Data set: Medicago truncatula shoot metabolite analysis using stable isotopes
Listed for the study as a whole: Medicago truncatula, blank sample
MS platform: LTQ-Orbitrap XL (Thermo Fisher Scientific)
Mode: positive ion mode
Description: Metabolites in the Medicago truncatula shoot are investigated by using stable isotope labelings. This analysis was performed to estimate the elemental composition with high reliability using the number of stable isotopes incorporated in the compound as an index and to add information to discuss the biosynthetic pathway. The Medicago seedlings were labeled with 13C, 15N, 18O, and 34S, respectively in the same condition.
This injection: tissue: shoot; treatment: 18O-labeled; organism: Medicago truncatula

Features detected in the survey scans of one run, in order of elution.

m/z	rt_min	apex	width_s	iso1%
414.084	15.91	3.9e5	7	18
133.061	15.91	3.2e5	134	-
316.128	15.91	3.1e5	6	21
381.107	15.91	2.7e5	7	14
615.285	15.91	2.6e5	6	23
315.179	15.91	1.8e5	7	-
298.100	15.91	1.7e5	8	33
321.113	15.91	1.6e5	9	13
610.329	15.91	1.5e5	6	-
710.231	15.91	1.5e5	6	-
283.079	15.91	1.5e5	9	10
370.244	15.91	1.2e5	9	18
278.124	15.93	1.7e5	9	13
350.066	15.93	1.7e5	7	25
261.145	15.93	1.0e5	8	-
112.076	15.98	1.1e5	16	-
140.071	15.98	1.0e5	20	-
203.139	16.01	3.1e5	11	10
180.063	16.01	1.5e5	16	-
410.166	16.01	1.1e5	9	-
334.139	16.05	7.2e5	10	14
283.164	16.12	1.4e5	9	-
185.117	16.15	1.7e5	11	-
223.143	16.15	1.7e5	9	-
228.050	16.19	2.5e5	13	8
444.169	16.23	4.4e5	11	25
462.157	16.23	1.2e5	15	22
460.153	16.23	1.0e5	11	21
356.156	16.27	3.7e5	11	-
102.034	16.27	3.4e5	18	-
303.108	16.27	2.0e5	11	13
321.118	16.27	2.0e5	11	20
361.111	16.27	1.9e5	11	16
216.123	16.27	1.4e5	9	-
357.153	16.30	5.7e5	11	11
305.077	16.30	5.1e5	11	17
340.114	16.30	4.8e5	11	16
323.088	16.30	3.9e5	11	18
355.149	16.30	3.4e5	11	-
436.343	16.30	2.7e5	87	-
